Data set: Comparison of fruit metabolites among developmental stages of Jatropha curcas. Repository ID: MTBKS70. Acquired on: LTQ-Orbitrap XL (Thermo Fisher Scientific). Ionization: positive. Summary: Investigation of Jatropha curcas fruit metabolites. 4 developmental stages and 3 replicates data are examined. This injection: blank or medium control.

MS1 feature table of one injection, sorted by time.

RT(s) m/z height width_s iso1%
1544 158.003 9.0e5 20 -
1553 163.133 3.9e5 130 9
1555 593.186 2.1e5 9 30
1561 102.091 1.8e6 17 -
1570 102.091 1.7e6 16 -
1570 208.162 6.0e5 12 5
1572 342.264 8.6e5 9 -
1572 280.248 1.3e5 46 -
1573 158.003 8.2e5 21 -
1579 102.091 1.5e6 9 -
1579 309.227 8.5e4 32 -
1582 229.141 4.6e5 44 -
1582 151.096 1.9e5 50 -
1584 207.163 7.9e4 37 -
1587 207.159 7.0e6 44 11
1587 224.186 4.7e6 44 11
1587 433.113 3.0e6 12 21
1587 102.091 2.6e6 19 -
1587 252.217 2.2e6 46 13
1587 238.201 4.5e5 44 -
1587 245.115 2.5e5 44 13
1594 209.201 1.8e5 21 16
1594 177.034 1.5e5 201 -
1601 689.207 1.5e5 13 42
1603 431.133 5.9e5 16 24
1611 417.118 2.2e5 11 23
1612 102.091 1.6e6 6 -
1612 229.125 1.5e5 28 12
1614 217.125 1.2e5 37 -
1616 102.091 1.6e6 10 -
1620 216.159 1.2e5 17 -
1630 158.003 9.0e5 50 -
1634 689.207 1.4e5 11 39
1635 582.303 7.5e4 19 31
1637 251.185 1.3e5 23 17
1639 102.091 1.9e6 29 -
1639 268.212 1.2e5 17 11
1641 158.003 8.4e5 40 -
1641 173.030 8.2e4 356 -
1649 102.091 1.6e6 10 -
1651 417.118 1.6e5 13 20
1653 132.004 1.3e5 362 -
1660 102.091 1.8e6 15 -
1660 185.117 8.4e4 74 -
1664 275.167 8.9e4 38 -
1670 102.091 1.7e6 6 -
1673 102.091 1.7e6 11 -
1673 201.130 4.1e5 85 11
1681 102.091 1.5e6 8 -
1681 171.149 3.6e5 412 -
1687 102.091 1.6e6 10 -
1700 102.091 1.7e6 6 -
1704 371.225 1.7e5 112 23
1706 411.217 7.7e4 101 -
1710 434.293 8.4e4 131 26
1710 353.214 7.6e4 362 -
1719 102.091 1.9e6 34 -
1746 158.003 5.8e5 25 -
1748 185.117 8.5e4 110 -
1750 566.309 9.9e4 21 -
1750 231.141 9.8e4 59 -
1751 102.091 2.0e6 25 -
1763 158.003 5.4e5 32 -
1765 243.141 1.7e5 27 13
1767 102.091 1.9e6 11 -
1767 230.175 2.2e5 15 11
1776 102.091 1.8e6 13 -
1780 289.183 7.8e4 25 -
1795 102.091 2.1e6 29 -
1799 200.165 1.6e5 19 10
1808 369.209 7.9e4 216 -
1810 102.091 1.9e6 23 -
1827 216.196 1.0e5 13 -
1835 102.091 2.0e6 11 -
1841 215.146 3.9e5 139 -
1850 404.319 8.0e4 25 -
1852 102.091 1.9e6 44 -
1867 493.017 9.2e4 11 -
1881 102.091 1.8e6 9 -
1883 207.159 1.4e5 210 -
1886 102.091 1.5e6 9 -
1900 285.188 1.2e5 160 -
1903 257.157 1.5e5 26 16
1905 102.091 1.8e6 7 -
1907 244.191 1.4e6 13 13
1907 226.180 2.7e5 11 14
1912 102.091 1.8e6 39 -
1918 449.266 1.7e5 117 -
1918 466.293 9.1e4 117 31
1920 236.184 9.7e5 239 -
1928 102.091 1.8e6 17 -
1933 102.091 1.8e6 11 -
1935 331.081 1.1e5 19 21
1939 391.201 8.2e4 13 20
1943 403.201 8.1e4 11 -
1956 102.091 2.1e6 34 -
1965 191.164 8.3e5 23 10
1967 115.112 1.2e5 23 -
1973 214.180 3.4e5 21 14
1977 102.091 1.8e6 9 -
1982 214.253 7.9e4 11 -
1990 263.185 1.6e5 23 -
1994 229.162 4.4e5 113 16
2003 102.091 1.9e6 19 -
2003 288.253 8.2e4 11 -
2014 200.237 1.4e5 13 18
2016 340.157 8.8e4 11 28
2022 258.279 9.1e4 13 14
2029 258.243 9.3e4 13 -
2035 102.091 2.0e6 22 -
2037 357.245 1.2e6 61 20
2037 397.238 3.8e5 60 22
2037 304.285 1.6e5 11 19
2037 413.212 1.4e5 56 -
2037 420.314 8.9e4 46 -
2040 271.172 1.3e5 24 16
2048 102.091 1.8e6 21 -
2053 205.143 4.7e5 15 11
2053 222.170 1.4e5 15 -
2055 149.023 1.0e5 15 -
2057 223.096 3.3e5 13 12
2061 418.298 1.1e5 247 -
2065 214.253 1.6e5 15 13
2066 102.091 1.9e6 13 -
2066 317.196 7.8e4 23 21
2068 345.245 2.2e5 28 18
2070 272.258 9.4e4 13 -
2074 102.091 1.8e6 9 -
2074 343.295 3.2e5 13 22
2074 541.615 8.6e4 112 -
2080 224.063 8.1e4 240 -
2083 230.248 1.5e6 13 15
2083 459.488 1.5e5 11 33
2085 223.064 5.3e5 242 -
2085 464.421 1.7e5 13 27
2093 171.149 2.2e5 420 -
2095 102.091 1.9e6 21 -
2098 228.269 1.1e6 15 16
2100 545.944 1.2e5 60 -
2115 102.091 1.8e6 28 -
2117 295.227 1.7e5 84 -
2119 339.235 1.4e5 566 -
2119 235.176 7.6e4 41 -
2124 299.204 1.1e5 226 -
2132 390.267 2.6e5 198 22
2132 411.196 1.9e5 119 21
2132 337.219 1.1e5 314 -
2135 355.230 4.5e5 363 20
2135 273.254 8.1e4 22 17
2137 243.177 4.0e5 164 15
2137 250.178 3.2e5 20 15
2139 228.196 4.7e6 22 15
2139 395.222 4.4e5 120 -
2143 205.107 5.4e5 133 -
2143 313.219 1.3e5 286 -
2146 373.240 1.4e5 319 -
2146 396.226 8.4e4 78 -
2146 117.091 7.6e4 16 -
2148 102.091 1.9e6 13 -
2154 315.235 9.4e4 133 -
2159 102.091 1.5e6 8 -
2161 115.112 1.2e5 9 -
2161 302.305 9.6e4 13 24
2163 102.091 1.6e6 20 -
2166 249.194 1.2e5 20 -
2168 294.264 1.2e6 29 16
2168 249.199 3.8e5 8 14
2168 266.238 9.9e4 12 -
2168 266.225 8.3e4 20 -
2170 266.232 9.1e6 22 15
2170 173.154 1.3e6 17 12
2170 287.162 1.0e6 22 -
2170 249.211 4.0e5 17 14
2170 231.195 9.3e4 20 -
2170 164.593 7.5e4 19 -
2171 249.206 3.4e7 19 14
2171 280.248 7.6e5 26 15
2173 271.188 4.9e6 22 14
2173 115.112 4.3e5 19 7
2173 289.160 8.0e4 20 -
2175 249.212 2.6e5 17 12
2175 242.284 2.1e5 14 17
2175 288.165 1.5e5 20 11
2175 249.189 7.7e4 17 -
2177 249.201 1.8e5 10 -
2177 249.219 9.9e4 26 -
2178 102.091 1.7e6 21 -
2183 205.107 6.7e5 43 -
2185 397.238 1.6e5 104 -
2193 449.266 8.1e4 59 32
2195 102.091 1.6e6 11 -
2197 205.107 6.3e5 11 10
2197 223.118 1.9e5 32 -
2197 246.134 1.3e5 44 -
2202 158.154 4.2e5 11 11
2211 253.098 3.0e5 12 10
2211 253.072 2.6e5 14 16
2211 253.105 1.5e5 12 -
2211 253.100 1.2e5 14 24
2211 253.069 8.6e4 14 -
2213 253.086 7.4e7 12 17
2213 505.165 1.9e6 12 33
2213 102.092 1.5e6 11 -
2213 254.095 1.2e5 11 -
2214 253.079 4.8e5 12 18
2214 253.091 3.4e5 17 20
2214 253.074 2.6e5 11 16
2214 253.076 2.1e5 16 19
2214 253.107 9.3e4 12 -
2218 102.091 1.6e6 10 -
2228 304.175 5.9e5 12 13
2228 1139.652 1.4e5 631 -
2228 287.149 1.3e5 12 12
2228 113.060 1.3e5 14 -
2228 332.207 8.0e4 12 -
2230 102.091 1.7e6 7 -
2230 309.131 1.9e5 12 12
2230 1119.727 1.0e5 312 37
2233 551.351 9.3e4 965 -
2235 102.091 1.7e6 9 -
2242 102.091 1.8e6 29 -
2246 541.281 2.7e5 1425 -
2248 199.169 7.7e4 20 -
2250 324.290 3.4e5 22 22
2253 522.355 1.4e5 32 -
2253 225.196 1.4e5 14 15
2255 496.340 4.2e5 38 25
2266 483.272 1.6e5 32 26
2268 540.947 5.6e5 1532 -
2268 465.261 1.6e5 31 28
2268 447.250 9.5e4 39 -
2269 264.217 7.4e5 14 14
2269 247.190 5.3e5 14 14
2269 269.172 2.7e5 14 14
2271 292.248 8.0e4 14 19
2273 345.246 7.6e4 18 23
2275 102.091 1.7e6 7 -
2275 265.104 1.6e5 23 10
2277 257.193 3.9e5 116 14
2278 102.091 1.7e6 18 -
2289 223.096 1.4e5 12 16
2289 177.055 9.0e4 12 -
2294 363.292 3.7e5 215 -
2294 361.277 2.5e5 226 -
2296 346.259 7.7e4 217 26
2303 102.091 1.5e6 7 -
2305 540.612 7.0e5 1493 -
2305 299.204 1.1e5 25 24
2307 102.091 1.7e6 28 -
2307 331.002 2.0e5 16 11
2309 327.008 6.7e5 16 10
2309 300.290 8.4e4 16 19
2321 546.278 8.3e4 190 -
2335 102.091 1.7e6 16 -
2344 102.091 1.5e6 7 -
2344 408.329 8.7e4 210 27
2351 102.091 1.7e6 12 -
2351 432.238 5.6e5 14 25
2351 415.212 4.5e5 14 28
2351 453.167 4.1e5 14 22
2351 437.193 3.2e5 14 25
2351 304.300 2.1e5 16 20
2351 446.254 8.8e4 12 -
2358 256.300 1.3e6 21 16
2361 102.091 1.6e6 12 -
2363 335.219 8.8e4 24 -
2367 411.196 1.1e5 21 17
2372 253.216 1.6e5 31 17
2391 333.204 7.6e4 19 -
2393 311.222 9.7e4 227 25
2400 102.091 1.6e6 46 -
2401 345.272 1.0e5 15 -
2405 743.529 7.6e4 25 43
2406 343.266 6.8e6 30 19
2406 332.280 1.0e5 27 21
2406 741.513 9.2e4 69 41
2406 213.185 8.6e4 13 -
2408 399.233 3.3e5 30 18
2408 464.277 1.3e5 39 -
2409 383.259 1.2e6 37 20
2409 330.337 8.3e5 18 20
2409 343.257 8.6e4 20 -
2413 217.180 1.4e5 15 13
2413 335.258 1.2e5 35 -
2413 522.355 7.9e4 39 32
2414 129.127 1.9e5 15 12
2414 199.169 1.3e5 15 14
2418 102.091 1.7e6 7 -
2418 447.251 2.7e5 39 26
2421 102.091 1.5e6 7 -
2423 102.091 1.6e6 19 -
2423 288.253 5.9e5 14 17
2425 271.209 3.4e5 191 -
2436 359.261 8.8e5 273 19
2438 102.091 1.7e6 17 -
2452 411.196 9.8e4 19 19
2453 395.222 2.6e5 17 20
2455 706.465 9.5e4 43 37
2455 379.227 9.1e4 358 19
2462 199.169 1.8e5 15 12
2462 217.180 1.7e5 12 13
2462 111.117 7.6e4 10 -
2465 397.238 1.6e5 33 -
2469 102.091 1.6e6 26 -
2483 102.091 1.6e6 16 -
2483 693.398 8.7e4 40 47
2485 354.262 2.3e5 13 17
2485 333.204 1.6e5 16 17
2485 328.248 1.5e5 16 20
2485 332.280 1.3e5 16 20
2485 487.297 1.1e5 44 29
2485 504.324 1.1e5 44 37
2485 293.211 7.8e4 20 27
2488 310.235 1.1e5 14 11
2490 223.064 1.3e5 14 -
2490 288.253 1.0e5 14 20
2492 297.082 1.1e5 14 24
2497 244.227 8.1e4 14 -
2502 281.081 1.1e5 15 12
2504 170.097 5.8e5 17 14
2514 102.091 1.3e6 9 -
2518 341.251 3.9e6 60 19
2518 381.243 2.9e6 95 19
2518 390.303 1.1e5 131 22
2519 376.288 1.3e6 72 18
2519 397.217 1.1e6 76 19
2521 739.498 1.1e5 54 36
2521 269.211 9.7e4 67 17
2521 294.228 8.5e4 16 -
2536 102.091 1.4e6 11 -
2541 321.240 1.4e5 28 -
2543 102.091 1.4e6 10 -
2544 281.247 3.1e5 32 -
2548 102.091 1.9e6 10 -
2548 383.259 4.5e5 34 19
2548 757.558 2.0e5 739 -
2548 399.233 1.2e5 25 22
2548 1140.656 9.4e4 1137 41
2548 351.214 8.1e4 53 -
2557 102.091 1.3e6 7 -
2560 285.224 3.0e5 215 -
2565 102.091 1.6e6 16 -
2565 323.240 9.5e4 568 -
2567 279.159 1.4e5 14 17
2567 467.277 1.1e5 34 -
2569 313.274 7.6e4 38 22
2573 102.091 1.3e6 7 -
2573 485.287 2.8e5 36 22
2582 219.196 1.0e5 15 18
2591 394.298 9.6e4 85 19
2591 415.228 7.7e4 62 18
2593 749.414 2.1e5 35 41
2593 399.254 1.1e5 87 18
2597 329.251 1.2e5 27 21
2600 784.452 2.0e5 36 48
2613 102.091 1.6e6 9 -
2625 756.554 4.2e5 774 -
2625 345.246 7.6e4 18 17
2627 102.091 1.5e6 13 -
2627 279.126 2.5e5 295 -
2627 800.446 1.1e5 27 35
2629 783.573 1.5e5 594 -
2634 235.184 8.0e4 49 -
2644 102.091 1.0e6 7 -
2647 321.240 1.0e5 43 19
2653 327.078 2.4e5 12 20
2654 319.224 9.8e4 41 21
2656 782.570 3.3e5 596 -
2656 284.331 1.6e5 37 20
2661 102.091 1.2e6 11 -
2667 200.201 9.2e4 14 -
2668 204.138 8.4e4 13 18
2674 297.058 1.3e5 14 10
2679 297.242 2.5e5 128 -
2683 786.601 1.4e6 683 -
2683 102.091 1.2e6 22 -
2690 561.221 8.0e5 20 29
2690 556.265 7.6e5 20 32
2690 577.195 4.1e5 20 32
2690 539.239 2.2e5 20 31
2690 1147.513 1.5e5 18 75
2690 570.281 8.9e4 22 36
2690 597.292 8.1e4 20 35
2694 299.240 3.4e5 218 -
2708 102.091 1.2e6 20 -
2713 812.617 1.1e5 607 -
2715 358.368 7.3e5 42 27
2717 457.278 1.0e5 60 -
2717 321.240 8.9e4 20 19
2717 417.285 8.3e4 67 -
2724 102.092 9.0e5 7 -
2755 389.112 1.6e5 15 22
2759 316.285 2.2e5 13 18
2771 102.091 1.0e6 45 -
2775 655.552 8.9e4 36 38
2786 102.092 7.4e5 13 -
2793 383.238 9.7e4 246 -
2800 335.219 1.3e5 13 18
2811 455.262 1.1e5 166 -
2813 319.225 7.9e4 20 24
